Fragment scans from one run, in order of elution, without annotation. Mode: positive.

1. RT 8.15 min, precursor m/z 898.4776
strong (>30%): 412.1564 465.1308 609.2598 680.3091 898.4760
medium (5-30%): 398.1404 470.1976 484.2139 637.2916 827.4268

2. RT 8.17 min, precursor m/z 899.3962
strong (>30%): 412.1563 465.1307 609.2598 680.3091
medium (5-30%): 438.1431 484.2131 610.2627 637.2914 681.3121 899.3846

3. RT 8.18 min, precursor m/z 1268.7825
strong (>30%): 412.1557 484.2129 502.2234 841.4403 912.4912
medium (5-30%): 501.2155 525.2398 697.3107 769.3831 913.4941

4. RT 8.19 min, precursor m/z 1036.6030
strong (>30%): 465.1305 609.2596 680.3087
medium (5-30%): 364.0705 412.1557 438.1430 440.1879 610.2626 637.2911 681.3115

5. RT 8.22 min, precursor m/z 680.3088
strong (>30%): 412.1557 465.1306 609.2598 680.3088
medium (5-30%): 364.0705 421.1407 438.1432 447.1176 610.2627 637.2911

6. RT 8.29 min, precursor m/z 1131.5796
strong (>30%): 412.1558 484.2131 502.2236 525.2400 841.4405 912.4913 1131.5791
medium (5-30%): 465.1306 501.2167 913.4939

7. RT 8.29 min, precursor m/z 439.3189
strong (>30%): 57.0701 69.0698 81.0697 85.0646 95.0854 107.0854 109.1010 121.1009 165.0907 439.3236

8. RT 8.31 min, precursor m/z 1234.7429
strong (>30%): 507.2031 525.2134 934.4737 1234.7499
medium (5-30%): 435.1455 452.2760 484.2136 489.1929 912.4916 935.4777

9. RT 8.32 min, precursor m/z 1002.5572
strong (>30%): 507.2031 525.2136
medium (5-30%): 306.2783 435.1457 452.2765 487.1769 489.1931 526.2162 539.1933 566.2393

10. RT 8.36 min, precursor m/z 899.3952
strong (>30%): 412.1563 465.1308 609.2599 680.3091
medium (5-30%): 398.1402 438.1429 484.2132 610.2628 637.2916 681.3120

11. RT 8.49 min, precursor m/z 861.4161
strong (>30%): 392.0652 438.1433 448.1276 465.1303 607.2448
medium (5-30%): 336.0751 364.0705 476.1591 499.2001 664.3145

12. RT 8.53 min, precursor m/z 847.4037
strong (>30%): 184.0729 392.0650 424.1277 434.1118 448.1275 451.1147 593.2286
medium (5-30%): 322.0596 350.0545 438.1433

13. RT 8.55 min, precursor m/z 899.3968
strong (>30%): 398.1404 412.1565 465.1305 470.1974 484.2135 488.2070 609.2595 680.3088 827.4265 828.4299

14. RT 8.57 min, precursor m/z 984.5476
strong (>30%): 486.1042 645.2211 673.2510 702.2902 984.5450
medium (5-30%): 236.0886 465.1302 609.2595 646.2272 659.2688

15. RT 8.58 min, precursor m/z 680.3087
strong (>30%): 412.1555 465.1305 609.2596 680.3088
medium (5-30%): 364.0706 421.1408 438.1431 447.1180 610.2629 637.2912

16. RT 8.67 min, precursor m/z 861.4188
strong (>30%): 392.0652 438.1435 448.1277 465.1304 607.2448
medium (5-30%): 336.0752 364.0706 476.1588 499.2003 664.3145

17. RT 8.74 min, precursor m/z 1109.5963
strong (>30%): 412.1557 465.1304 501.2161 609.2589 680.3085 894.4802 912.4918
medium (5-30%): 430.1663 484.2126 637.2907

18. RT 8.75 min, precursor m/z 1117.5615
strong (>30%): 412.1559 484.2133 502.2236 841.4409 912.4916 1117.5638
medium (5-30%): 501.2164 525.2403 898.4755 913.4941

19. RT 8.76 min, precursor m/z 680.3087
strong (>30%): 412.1559 465.1307 609.2599 680.3091
medium (5-30%): 364.0708 421.1405 438.1435 447.1185 610.2630 637.2912

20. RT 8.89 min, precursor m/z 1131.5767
strong (>30%): 412.1557 484.2130 502.2234 841.4404 912.4911 1131.5785
medium (5-30%): 465.1306 501.2163 525.2396 769.3835

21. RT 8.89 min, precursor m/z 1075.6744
strong (>30%): 333.1500 368.1632 369.1703
medium (5-30%): 256.0749 279.0908 334.1569 409.1897 412.1558 484.2133 646.3875

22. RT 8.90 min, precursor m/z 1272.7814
strong (>30%): 412.1555 465.1304 609.2593 680.3086
medium (5-30%): 368.1632 369.1701 438.1429 610.2621 637.2910 681.3112

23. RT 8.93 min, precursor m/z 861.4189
strong (>30%): 184.0729 438.1434 448.1276 465.1304 607.2448
medium (5-30%): 336.0751 364.0705 392.0652 499.2001 664.3148

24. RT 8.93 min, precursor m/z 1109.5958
strong (>30%): 412.1557 465.1306 484.2131 501.2164 609.2587 637.2906 680.3086 894.4800 912.4920
medium (5-30%): 430.1664

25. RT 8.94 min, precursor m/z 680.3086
strong (>30%): 412.1558 465.1307 609.2598 680.3091
medium (5-30%): 364.0709 421.1406 438.1432 440.1879 610.2630 637.2914

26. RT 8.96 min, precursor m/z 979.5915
strong (>30%): 537.3018 699.3525 979.5919
medium (5-30%): 365.1040 538.3052 700.3558 817.5397
weak (<5%): 203.0520 347.0933 421.1300

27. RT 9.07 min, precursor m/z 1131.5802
strong (>30%): 412.1558 484.2130 502.2237 841.4407 912.4914 1131.5789
medium (5-30%): 465.1305 501.2163 525.2397 913.4942

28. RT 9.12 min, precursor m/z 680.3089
strong (>30%): 412.1558 465.1307 609.2599 680.3090
medium (5-30%): 364.0706 421.1406 438.1432 447.1191 610.2631 637.2914

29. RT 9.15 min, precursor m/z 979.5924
strong (>30%): 699.3527 979.5922
medium (5-30%): 537.3019 700.3558 817.5404
weak (<5%): 306.2783 339.2880 347.0935 538.3051 760.3698

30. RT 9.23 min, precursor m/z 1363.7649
strong (>30%): 412.1555 484.2128 502.2231 1363.7650
medium (5-30%): 485.2174 525.2401 769.3829 841.4402 842.4431 912.4913

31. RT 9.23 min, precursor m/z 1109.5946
strong (>30%): 412.1557 465.1306 484.2126 501.2159 609.2584 680.3083 894.4800 912.4921
medium (5-30%): 430.1663 637.2910

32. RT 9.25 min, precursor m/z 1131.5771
strong (>30%): 412.1557 484.2129 502.2235 841.4403 912.4909 1131.5771
medium (5-30%): 465.1302 501.2163 525.2397 913.4943

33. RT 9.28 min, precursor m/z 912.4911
strong (>30%): 412.1557 430.1662 484.2129 501.2160 502.2232 841.4402 912.4906
medium (5-30%): 410.1394 525.2397 869.4719

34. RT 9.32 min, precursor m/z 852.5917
strong (>30%): 220.0939 655.4883 852.5912
medium (5-30%): 319.2233 375.2494 656.4916
weak (<5%): 81.0697 221.0974 320.2269 337.2728

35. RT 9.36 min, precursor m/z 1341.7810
strong (>30%): 484.2127 841.4398 912.4907
medium (5-30%): 412.1556 501.2157 502.2231 525.2394 697.3108 769.3826 913.4932

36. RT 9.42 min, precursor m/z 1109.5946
strong (>30%): 412.1557 465.1306 501.2158 609.2588 680.3083 894.4799 912.4911
medium (5-30%): 430.1659 483.2054 484.2126

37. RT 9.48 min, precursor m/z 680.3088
strong (>30%): 412.1559 465.1307 609.2598 637.2913 680.3091
medium (5-30%): 364.0711 421.1408 438.1432 466.1331 610.2629

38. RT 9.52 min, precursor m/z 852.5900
strong (>30%): 220.0939 655.4885 852.5916
medium (5-30%): 319.2234 656.4919
weak (<5%): 67.0542 81.0698 95.0854 109.1010 375.2509

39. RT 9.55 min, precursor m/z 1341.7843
strong (>30%): 412.1557 484.2126 502.2229 841.4404 912.4910 913.4939
medium (5-30%): 485.2171 501.2161 525.2395 842.4437

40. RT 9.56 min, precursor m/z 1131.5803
strong (>30%): 412.1558 484.2128 502.2235 525.2396 841.4406 912.4912 1131.5786
medium (5-30%): 465.1304 769.3837 913.4948

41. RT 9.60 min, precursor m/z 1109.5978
strong (>30%): 412.1559 430.1667 465.1307 484.2130 501.2165 609.2587 637.2909 680.3088 894.4803 912.4922

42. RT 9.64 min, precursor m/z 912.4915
strong (>30%): 412.1559 430.1667 484.2132 501.2164 502.2238 841.4410 912.4910
medium (5-30%): 410.1400 485.2181 525.2400

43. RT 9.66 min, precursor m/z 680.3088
strong (>30%): 412.1559 465.1308 609.2600 680.3093
medium (5-30%): 364.0710 421.1411 438.1434 440.1877 610.2631 637.2918

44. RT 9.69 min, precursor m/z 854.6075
strong (>30%): 220.0939 657.5044 854.6072
medium (5-30%): 319.2234 658.5075
weak (<5%): 81.0697 95.0853 221.0975 321.2393 375.2492

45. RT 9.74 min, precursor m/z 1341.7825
strong (>30%): 412.1557 484.2130 502.2234 841.4402 912.4911
medium (5-30%): 501.2161 525.2396 697.3109 769.3828 913.4935

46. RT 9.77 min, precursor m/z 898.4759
strong (>30%): 398.1404 412.1572 470.1973 484.2133 488.2073 501.2174 502.2237 525.2395 827.4273 898.4764

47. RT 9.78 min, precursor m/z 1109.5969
strong (>30%): 412.1558 430.1665 465.1303 484.2134 501.2162 609.2585 637.2909 680.3086 894.4803 912.4922

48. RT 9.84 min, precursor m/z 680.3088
strong (>30%): 412.1557 465.1306 609.2597 680.3088
medium (5-30%): 421.1409 438.1431 440.1880 466.1332 610.2628 637.2911

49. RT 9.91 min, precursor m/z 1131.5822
strong (>30%): 412.1556 465.1307 484.2130 502.2235 525.2396 841.4402 912.4913 913.4936 1131.5778
medium (5-30%): 769.3835

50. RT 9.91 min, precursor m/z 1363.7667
strong (>30%): 484.2129 1363.7651
medium (5-30%): 412.1558 502.2235 525.2400 697.3112 769.3838 841.4403 869.4721 912.4911

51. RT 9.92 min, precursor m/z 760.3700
strong (>30%): 184.0730
medium (5-30%): 86.0963 529.1977 671.3124 689.3218 760.3710
weak (<5%): 124.9995 185.0766 334.1091 545.1913

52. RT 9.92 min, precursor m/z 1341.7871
strong (>30%): 412.1556 484.2131 502.2235 525.2398 841.4404 912.4909
medium (5-30%): 501.2161 697.3104 769.3829 913.4939

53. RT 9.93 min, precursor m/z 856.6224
strong (>30%): 220.0939 659.5198 856.6223
medium (5-30%): 321.2391 660.5235
weak (<5%): 177.0543 221.0975 339.2872 377.2645 658.5055

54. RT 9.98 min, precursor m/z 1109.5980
strong (>30%): 412.1560 430.1669 465.1308 484.2131 501.2164 609.2589 637.2911 680.3090 894.4804 912.4909

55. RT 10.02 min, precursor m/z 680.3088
strong (>30%): 412.1557 465.1307 609.2598 680.3090
medium (5-30%): 421.1407 438.1432 440.1883 466.1336 610.2628 637.2913

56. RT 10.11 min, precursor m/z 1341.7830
strong (>30%): 412.1559 484.2133 502.2235 525.2401 841.4412 912.4919
medium (5-30%): 430.1664 501.2164 769.3839 913.4965

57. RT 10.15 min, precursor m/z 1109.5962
strong (>30%): 412.1563 430.1665 465.1310 484.2130 501.2162 609.2586 637.2911 680.3085 894.4813 912.4914

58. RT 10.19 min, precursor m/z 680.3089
strong (>30%): 412.1559 465.1307 609.2598
medium (5-30%): 364.0710 421.1408 438.1432 466.1332 610.2632 637.2913 680.3092

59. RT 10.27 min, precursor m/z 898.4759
strong (>30%): 398.1404 412.1570 470.1973 484.2134 488.2081 502.2234 511.2243 525.2402 827.4285 898.4774

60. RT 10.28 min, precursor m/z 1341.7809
strong (>30%): 412.1560 484.2132 502.2238 841.4403 912.4912
medium (5-30%): 430.1664 501.2163 525.2399 769.3838 913.4946

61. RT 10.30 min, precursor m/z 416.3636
strong (>30%): 151.0750 416.3636
medium (5-30%): 150.0672 152.0822 191.1063 200.0913 398.2679
weak (<5%): 164.0828 177.0905 192.1100

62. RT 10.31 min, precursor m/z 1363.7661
strong (>30%): 412.1555 484.2127 502.2232 1363.7654
medium (5-30%): 525.2403 769.3830 841.4396 842.4445 912.4920 913.4933

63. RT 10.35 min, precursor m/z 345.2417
strong (>30%): 95.0489 109.1009 121.1007 123.0437 155.0699 189.1633 191.1789 295.2039 327.2308 345.2455

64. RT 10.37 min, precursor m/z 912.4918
strong (>30%): 412.1557 430.1664 484.2128 501.2160 502.2233 841.4403 912.4915
medium (5-30%): 410.1397 525.2401 869.4728

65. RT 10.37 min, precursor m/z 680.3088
strong (>30%): 412.1557 465.1306 609.2598 680.3087
medium (5-30%): 421.1411 438.1435 440.1884 466.1333 610.2632 637.2913

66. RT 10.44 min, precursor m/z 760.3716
strong (>30%): 184.0731 529.1979 760.3713
medium (5-30%): 86.0962 334.1102 433.2120 545.1945 671.3120 672.3141 689.3203

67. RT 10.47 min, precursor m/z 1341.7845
strong (>30%): 412.1556 484.2130 502.2234 841.4403 912.4911
medium (5-30%): 501.2160 525.2396 697.3115 769.3840 913.4941

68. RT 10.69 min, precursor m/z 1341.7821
strong (>30%): 412.1557 484.2129 502.2236 841.4402 912.4909
medium (5-30%): 430.1658 501.2159 525.2396 769.3843 913.4934

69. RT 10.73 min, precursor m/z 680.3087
strong (>30%): 412.1557 465.1306 609.2597
medium (5-30%): 364.0703 421.1409 438.1431 466.1332 610.2612 637.2913 680.3087

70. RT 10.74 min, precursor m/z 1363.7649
strong (>30%): 412.1559 484.2130 502.2235 1363.7644
medium (5-30%): 525.2397 697.3105 769.3833 841.4402 869.4721 912.4908

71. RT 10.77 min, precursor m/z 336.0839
strong (>30%): 229.9590 238.9956 313.0686 336.0844
medium (5-30%): 187.9850 211.0009 233.9902 257.0063 280.0216 295.0573

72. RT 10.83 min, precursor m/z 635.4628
strong (>30%): 495.4160 635.4625
medium (5-30%): 163.0362
weak (<5%): 277.2147 307.2827 496.4193

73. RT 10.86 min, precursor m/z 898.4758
strong (>30%): 398.1403 412.1571 470.1976 484.2132 488.2079 502.2227 525.2396 827.4269 855.4572 898.4768

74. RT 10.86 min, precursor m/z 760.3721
strong (>30%): 184.0730 529.1988 671.3127 760.3706
medium (5-30%): 334.1099 433.2137 545.1928 672.3115 689.3211 690.3286

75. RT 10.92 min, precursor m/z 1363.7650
strong (>30%): 1363.7654
medium (5-30%): 412.1561 430.1667 484.2131 502.2242 525.2404 697.3105 769.3829 841.4411 912.4907

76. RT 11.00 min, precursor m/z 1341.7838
strong (>30%): 412.1556 484.2130 502.2236 841.4412 912.4912
medium (5-30%): 430.1659 501.2166 525.2393 769.3821 913.4927

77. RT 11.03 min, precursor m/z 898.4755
strong (>30%): 398.1401 412.1570 470.1974 484.2136 488.2082 502.2234 511.2245 525.2396 827.4272 898.4754

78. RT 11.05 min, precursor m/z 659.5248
strong (>30%): 59.0605 659.5195
medium (5-30%): 321.2395 377.2655
weak (<5%): 69.9508 81.0697 83.0853 95.0853 109.1009 601.4821

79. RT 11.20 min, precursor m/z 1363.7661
strong (>30%): 484.2130 1363.7640
medium (5-30%): 412.1553 501.2162 502.2234 525.2398 697.3104 769.3837 841.4403 912.4910

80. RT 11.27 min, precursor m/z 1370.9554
strong (>30%): 439.2016 495.2644 551.3271 607.3892 663.4512 664.4547
medium (5-30%): 496.2679 552.3308 608.3923 708.5081

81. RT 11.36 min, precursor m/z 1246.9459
strong (>30%): 584.4993
medium (5-30%): 585.5026 685.4324
weak (<5%): 328.2596 686.4354 726.4620

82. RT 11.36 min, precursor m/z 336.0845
strong (>30%): 229.9589 238.9954 313.0682 336.0841
medium (5-30%): 187.9842 211.0011 233.9903 257.0059 280.0220 295.0572

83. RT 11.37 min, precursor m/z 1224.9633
strong (>30%): 306.2783 439.2019 495.2645
medium (5-30%): 307.2832 324.2887 383.1394 496.2679 551.3273 607.3895 663.4514

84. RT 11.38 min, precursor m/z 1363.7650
strong (>30%): 484.2128 1363.7644
medium (5-30%): 412.1558 430.1668 502.2235 525.2396 697.3105 769.3832 841.4403 912.4911

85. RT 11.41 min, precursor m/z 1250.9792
strong (>30%): 306.2783 439.2019 495.2647
medium (5-30%): 308.2940 324.2887 383.1395 496.2679 551.3274 607.3892 663.4517

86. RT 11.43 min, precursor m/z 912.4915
strong (>30%): 412.1560 430.1665 484.2133 501.2161 502.2237 525.2401 841.4409 912.4916
medium (5-30%): 697.3113 869.4725

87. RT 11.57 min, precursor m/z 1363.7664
strong (>30%): 1363.7656
medium (5-30%): 412.1559 484.2132 501.2169 502.2238 525.2398 697.3113 769.3839 841.4407 912.4914

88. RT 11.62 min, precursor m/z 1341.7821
strong (>30%): 484.2130 841.4403 912.4911
medium (5-30%): 412.1558 501.2160 502.2231 525.2399 869.4722 894.4824 913.4937

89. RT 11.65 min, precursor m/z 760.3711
strong (>30%): 184.0730 760.3705
medium (5-30%): 86.0963 214.1061 334.1085 529.1984 545.1949 671.3126 689.3231 742.3572

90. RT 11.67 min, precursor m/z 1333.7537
strong (>30%): 1333.7526
medium (5-30%): 163.0237 236.0889 380.2182 412.1562 484.2130 502.2239 811.4337 905.4705 935.4817

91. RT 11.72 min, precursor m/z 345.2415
strong (>30%): 95.0489 109.1010 121.1009 123.0437 135.1168 155.0699 189.1633 191.1790 295.2053 327.2313

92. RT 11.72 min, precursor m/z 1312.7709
strong (>30%): 309.2783 412.1561 484.2122 501.2164 502.2231 525.2397 811.4330 882.4802 883.4834 912.4910

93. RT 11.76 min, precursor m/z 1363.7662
strong (>30%): 1363.7654
medium (5-30%): 412.1559 430.1667 484.2131 502.2235 525.2400 697.3116 769.3831 841.4406 912.4917

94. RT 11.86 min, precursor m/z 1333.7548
strong (>30%): 1333.7539
medium (5-30%): 163.0235 236.0888 380.2188 412.1570 484.2121 502.2247 811.4329 905.4706 935.4821

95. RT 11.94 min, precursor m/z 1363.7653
strong (>30%): 412.1557 484.2131 1363.7650
medium (5-30%): 430.1661 502.2237 525.2399 697.3112 769.3832 841.4403 912.4911

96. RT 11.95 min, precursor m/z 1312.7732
strong (>30%): 412.1559 484.2133 501.2168 502.2227 811.4286 882.4802 883.4828 894.4821 896.4960 912.4908

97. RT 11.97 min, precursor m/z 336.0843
strong (>30%): 229.9590 238.9956 313.0686 336.0847
medium (5-30%): 187.9849 211.0011 233.9901 257.0062 280.0222 295.0577

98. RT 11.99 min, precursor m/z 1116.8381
strong (>30%): 918.7204 919.7317 1116.8362
medium (5-30%): 220.0939 319.2234 321.2392 637.4776 638.4794 639.4930 920.7351

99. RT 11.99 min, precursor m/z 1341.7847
strong (>30%): 412.1559 484.2129 502.2236 841.4406 912.4915
medium (5-30%): 501.2160 525.2399 697.3108 769.3840 913.4941

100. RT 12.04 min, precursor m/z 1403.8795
strong (>30%): 1403.8794
medium (5-30%): 347.0935 509.1458 567.1873 843.3936 845.4088 1123.6339
weak (<5%): 519.2910 521.3066 1124.6357

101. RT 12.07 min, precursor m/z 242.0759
strong (>30%): 106.9504 200.1173 242.0761
medium (5-30%): 178.9595 184.8883 199.1152 200.2363 200.8620 201.1200 201.9753

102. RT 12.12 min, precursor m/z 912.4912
strong (>30%): 412.1558 430.1661 484.2132 501.2163 502.2235 525.2398 841.4408 912.4917
medium (5-30%): 410.1396 697.3112

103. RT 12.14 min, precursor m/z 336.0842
strong (>30%): 229.9589 313.0686 336.0846
medium (5-30%): 187.9849 211.0008 233.9903 238.9954 257.0060 290.0526 295.0578

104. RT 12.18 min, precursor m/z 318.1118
strong (>30%): 272.0800 290.0905 295.0957
medium (5-30%): 254.0690 273.0833 277.0860 313.1063 318.1120
weak (<5%): 229.0739 236.0576

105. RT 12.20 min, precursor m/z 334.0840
strong (>30%): 270.0418 288.0523 293.0576 334.0841
medium (5-30%): 158.9736 252.0301 287.0557 289.0550 294.0606 311.0682

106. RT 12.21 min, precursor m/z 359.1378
strong (>30%): 272.0801 295.0959
medium (5-30%): 254.0691 273.0833 277.0854 290.0904 313.1060 318.1117
weak (<5%): 214.1070 236.0571

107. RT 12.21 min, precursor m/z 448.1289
strong (>30%): 392.0655 448.1282
medium (5-30%): 336.0032 345.0158 350.0555 356.0319 384.0267 393.0681 402.0371 407.0415

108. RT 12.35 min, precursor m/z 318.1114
strong (>30%): 253.8801 254.8436 272.0800 272.8542 276.8963 290.0904
medium (5-30%): 244.8593 277.8597 295.0956 295.8677

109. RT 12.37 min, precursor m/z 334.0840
strong (>30%): 270.0417 288.0522 293.0576
medium (5-30%): 158.9736 252.0305 271.0447 289.0551 294.0606 311.0681 334.0841

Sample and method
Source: Alternaria
Acquired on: Q Exactive
Time: 3 weeks
Method: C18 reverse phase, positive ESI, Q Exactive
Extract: ethyl acetate
Material: fungal culture extract
Title: Chemical and Genetic Fungal Diversity
Repository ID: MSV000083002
